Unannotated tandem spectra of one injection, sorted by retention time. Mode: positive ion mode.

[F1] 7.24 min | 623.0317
strong (>30%): 540.0070 623.0323
medium (5-30%): 331.9528 393.9702 413.9776 455.9876 475.9932 477.9911 558.0164

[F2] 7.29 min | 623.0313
strong (>30%): 477.9903 540.0064 623.0314
medium (5-30%): 289.9425 331.9539 393.9701 413.9767 415.9709 455.9876 475.9926 558.0178

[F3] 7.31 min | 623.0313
strong (>30%): 393.9708 477.9888 540.0068 558.0158 623.0316
medium (5-30%): 351.9591 413.9763 415.9717 455.9869 475.9928

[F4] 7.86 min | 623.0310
strong (>30%): 393.9703 477.9893 540.0059 558.0174 623.0323
medium (5-30%): 331.9529 351.9599 413.9773 415.9724 455.9853 475.9945

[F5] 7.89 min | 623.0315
strong (>30%): 477.9897 540.0060 623.0330
medium (5-30%): 331.9538 351.9605 393.9710 413.9754 415.9712 455.9879 475.9948 558.0161

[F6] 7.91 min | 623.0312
strong (>30%): 393.9692 475.9932 477.9886 540.0065 558.0161 623.0323
medium (5-30%): 269.9380 331.9552 351.9599 413.9776 415.9731 455.9862

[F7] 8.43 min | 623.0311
strong (>30%): 393.9697 477.9883 540.0062 558.0170 623.0333
medium (5-30%): 331.9534 413.9764 415.9730 455.9898 475.9948

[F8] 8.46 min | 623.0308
strong (>30%): 475.9937 477.9897 540.0068 623.0317
medium (5-30%): 331.9545 351.9593 393.9692 413.9777 415.9724 455.9852 558.0179

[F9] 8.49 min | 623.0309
strong (>30%): 477.9902 540.0071 623.0325
medium (5-30%): 289.9437 331.9538 351.9592 393.9717 413.9783 415.9725 455.9887 475.9953 558.0183

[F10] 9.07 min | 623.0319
strong (>30%): 393.9712 475.9937 477.9897 540.0055 558.0187 623.0314
medium (5-30%): 331.9528 351.9594 413.9764 415.9728 455.9878 457.9828

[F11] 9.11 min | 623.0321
strong (>30%): 393.9708 475.9937 477.9902 540.0073 558.0186 623.0323
medium (5-30%): 331.9543 351.9602 413.9778 415.9751 455.9873

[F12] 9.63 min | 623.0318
strong (>30%): 475.9941 477.9899 540.0070 558.0171 623.0316
medium (5-30%): 331.9527 351.9607 393.9700 413.9766 415.9728 455.9865

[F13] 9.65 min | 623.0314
strong (>30%): 477.9911 540.0075 558.0168 623.0330
medium (5-30%): 289.9424 331.9549 351.9614 393.9707 413.9780 455.9880 475.9928

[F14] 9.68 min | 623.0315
strong (>30%): 393.9708 475.9941 477.9894 540.0070 623.0328
medium (5-30%): 331.9538 351.9604 413.9796 415.9733 455.9871 558.0169

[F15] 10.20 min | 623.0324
strong (>30%): 393.9706 477.9908 540.0059 558.0168 623.0314
medium (5-30%): 331.9529 413.9765 415.9730 455.9902 475.9931

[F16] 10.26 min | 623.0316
strong (>30%): 393.9709 477.9895 540.0060 558.0176 623.0319
medium (5-30%): 413.9783 415.9745 455.9884 475.9948

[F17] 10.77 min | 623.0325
strong (>30%): 475.9946 540.0074 558.0158 623.0327
medium (5-30%): 331.9536 393.9715 413.9770 415.9715 455.9869 477.9888

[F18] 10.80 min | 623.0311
strong (>30%): 475.9924 477.9894 540.0067 623.0327
medium (5-30%): 331.9536 393.9697 413.9768 415.9739 455.9873 541.0108 558.0184

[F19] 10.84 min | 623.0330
strong (>30%): 393.9712 475.9946 477.9893 540.0066 558.0165 623.0336
medium (5-30%): 331.9543 413.9753 455.9875

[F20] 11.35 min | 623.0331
strong (>30%): 477.9898 540.0051 558.0155 623.0316
medium (5-30%): 331.9538 393.9695 413.9760 455.9859 475.9937

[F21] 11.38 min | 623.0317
strong (>30%): 393.9714 477.9904 540.0082 558.0167 623.0331
medium (5-30%): 413.9763 455.9880 475.9941

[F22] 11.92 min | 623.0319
strong (>30%): 475.9931 477.9914 540.0063 558.0190 623.0317
medium (5-30%): 393.9710 455.9865

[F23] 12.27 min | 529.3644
strong (>30%): 104.1070 473.3008 529.3649
medium (5-30%): 86.0965 146.9821

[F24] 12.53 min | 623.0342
strong (>30%): 475.9938 477.9898 540.0060 558.0190 623.0334
medium (5-30%): 331.9533 393.9708 455.9874

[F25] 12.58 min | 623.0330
strong (>30%): 393.9719 540.0056 623.0326
medium (5-30%): 475.9948 477.9884 558.0170

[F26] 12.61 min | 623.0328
strong (>30%): 393.9706 477.9896 540.0074 558.0157 623.0329
medium (5-30%): 184.0730

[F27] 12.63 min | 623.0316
strong (>30%): 393.9709 455.9864 477.9902 540.0051 558.0133 623.0321

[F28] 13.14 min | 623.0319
strong (>30%): 393.9713 475.9933 540.0068 558.0154 623.0332

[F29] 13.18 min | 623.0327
strong (>30%): 393.9706 475.9930 477.9912 540.0065 558.0197 623.0328

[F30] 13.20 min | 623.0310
strong (>30%): 477.9904 540.0075 623.0321
medium (5-30%): 455.9873

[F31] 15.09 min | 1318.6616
strong (>30%): 682.3638 683.3669
medium (5-30%): 637.3068 638.3104 684.3685

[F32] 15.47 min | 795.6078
strong (>30%): 184.0731 381.2968
medium (5-30%): 168.0768 185.0762 382.3000
weak (<5%): 795.6114

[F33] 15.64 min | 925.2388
strong (>30%): 267.2678 387.2753 387.7775 388.2741 566.4296 566.9315 567.4308
medium (5-30%): 254.1446 341.3050 342.3081 359.3154 385.7782 388.7760 389.2749 415.2351 507.2827 509.2786 567.9313 568.4309 745.5836 746.0881 746.5840

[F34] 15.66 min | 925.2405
strong (>30%): 387.2756 387.7772 388.2752 566.4312 566.9323 567.4305
medium (5-30%): 254.1446 255.1428 267.2678 268.2710 341.3051 342.3083 385.7746 388.7756 389.2766 415.2340 507.2828 508.2889 509.2783 567.9311 568.4315 745.5833

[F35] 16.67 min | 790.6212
strong (>30%): 184.0727
medium (5-30%): 104.1064 185.0759 788.6178 790.6218
weak (<5%): 86.0958 124.9993 132.1013 168.0777

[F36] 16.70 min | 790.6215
strong (>30%): 184.0725
medium (5-30%): 104.1064 185.0754 788.6181 790.6210
weak (<5%): 86.0961 124.9989 132.1013 168.0779

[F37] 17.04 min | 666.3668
strong (>30%): 621.3101 622.3137 666.3685
medium (5-30%): 147.1160 215.1417 223.0512 271.2054 279.1141 280.1180 335.1764 377.0915 433.1548 453.1230 509.1850 510.1891 623.3184

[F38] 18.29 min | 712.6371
strong (>30%): 712.6400
medium (5-30%): 184.0726 710.6235
weak (<5%): 452.3906 644.5779

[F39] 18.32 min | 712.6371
strong (>30%): 712.6381
medium (5-30%): 184.0720 452.3859 710.6226

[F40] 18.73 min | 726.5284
strong (>30%): 119.0848
medium (5-30%): 120.0881 129.0535 681.4713 724.6391 726.5305
weak (<5%): 91.0536 111.0434 133.0634 135.0796 682.4754

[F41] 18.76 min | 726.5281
strong (>30%): 119.0847 724.6381
medium (5-30%): 120.0877 129.0542 135.0794 681.4733 726.5286
weak (<5%): 111.0437 682.4745

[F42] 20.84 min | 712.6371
strong (>30%): 712.6385
medium (5-30%): 474.3780
weak (<5%): 452.3871 644.5763

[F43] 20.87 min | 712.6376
strong (>30%): 712.6379
medium (5-30%): 474.3796

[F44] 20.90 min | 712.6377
strong (>30%): 712.6373
medium (5-30%): 474.3767
weak (<5%): 452.3881

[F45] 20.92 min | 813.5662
strong (>30%): 534.2619 535.2685 536.2723 813.5663
medium (5-30%): 184.0726 537.2770

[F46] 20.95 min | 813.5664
strong (>30%): 534.2614 535.2690 536.2720 813.5670
medium (5-30%): 184.0727 537.2761

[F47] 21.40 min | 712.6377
strong (>30%): 712.6375
weak (<5%): 452.3888 644.5755

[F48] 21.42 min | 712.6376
strong (>30%): 712.6379
weak (<5%): 452.3877 644.5767

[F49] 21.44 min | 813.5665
strong (>30%): 534.2618 535.2690 536.2722 813.5661
medium (5-30%): 184.0724 537.2759
weak (<5%): 146.9812

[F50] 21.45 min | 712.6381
strong (>30%): 712.6381
weak (<5%): 452.3894 644.5753

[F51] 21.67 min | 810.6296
strong (>30%): 184.0726
medium (5-30%): 86.0962 146.9815 808.6202 810.6320
weak (<5%): 124.9994 185.0765 534.2626 535.2708

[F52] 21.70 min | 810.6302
strong (>30%): 184.0725
medium (5-30%): 86.0961 146.9812 185.0756 535.2703 808.6176 810.6299
weak (<5%): 85.1009

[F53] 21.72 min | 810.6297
strong (>30%): 184.0726
medium (5-30%): 86.0961 146.9809 185.0758 808.6187 810.6310
weak (<5%): 124.9992 535.2682

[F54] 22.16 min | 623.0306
strong (>30%): 393.9706 475.9928 477.9900 540.0051 623.0322
medium (5-30%): 331.9547 413.9762 455.9873 558.0189

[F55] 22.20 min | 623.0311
strong (>30%): 477.9893 540.0063 623.0330
medium (5-30%): 331.9538 393.9705 413.9757 415.9713 455.9883 475.9936 558.0171

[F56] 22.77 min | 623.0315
strong (>30%): 393.9698 477.9891 540.0067 558.0171 623.0327
medium (5-30%): 289.9427 331.9544 413.9763 415.9735 455.9893 475.9935

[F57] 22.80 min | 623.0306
strong (>30%): 393.9706 477.9901 540.0063 558.0165 623.0319
medium (5-30%): 289.9430 331.9544 351.9615 413.9758 415.9743 455.9877 475.9935

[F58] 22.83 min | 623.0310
strong (>30%): 393.9706 455.9875 475.9928 477.9888 540.0069 623.0318
medium (5-30%): 331.9531 351.9601 413.9769 415.9729 558.0175

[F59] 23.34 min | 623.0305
strong (>30%): 393.9706 477.9897 540.0052 558.0164 623.0316
medium (5-30%): 289.9443 331.9538 351.9612 413.9757 415.9717 455.9867 475.9945

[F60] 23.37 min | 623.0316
strong (>30%): 393.9701 477.9893 540.0069 623.0330
medium (5-30%): 269.9358 289.9421 331.9528 351.9602 413.9770 415.9729 455.9868 457.9830 475.9941 558.0176

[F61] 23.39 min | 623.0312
strong (>30%): 477.9896 540.0062 558.0170 623.0322
medium (5-30%): 269.9368 289.9427 331.9535 351.9602 393.9712 413.9772 415.9740 455.9880 475.9940 541.0091

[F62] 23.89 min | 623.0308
strong (>30%): 393.9699 477.9898 540.0059 558.0164 623.0333
medium (5-30%): 289.9428 331.9548 351.9593 413.9771 415.9720 455.9874 457.9841 475.9955

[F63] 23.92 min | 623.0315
strong (>30%): 393.9707 475.9931 477.9891 540.0058 558.0166 623.0316
medium (5-30%): 289.9443 331.9544 351.9604 413.9777 415.9712 455.9885

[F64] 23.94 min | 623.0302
strong (>30%): 393.9711 477.9890 540.0048 558.0164 623.0316
medium (5-30%): 289.9431 331.9531 413.9758 415.9713 455.9883 457.9832 475.9930

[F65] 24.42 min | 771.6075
strong (>30%): 184.0730
medium (5-30%): 168.0777 341.3046 509.4933 629.5856
weak (<5%): 185.0748 430.3092 771.6091

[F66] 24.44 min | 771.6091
strong (>30%): 184.0727
medium (5-30%): 168.0778 341.3051 509.4929 629.5869 771.6082
weak (<5%): 95.0490 95.0856 185.0750

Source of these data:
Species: Mycale (sponge)
Setting: Solomon Islands
Method: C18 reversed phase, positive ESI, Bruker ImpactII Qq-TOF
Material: frozen sponge tissue
Extract: dichloromethane-methanol (1:1)
Dataset: Mass spec data for marine sponges of disparate phylogeny
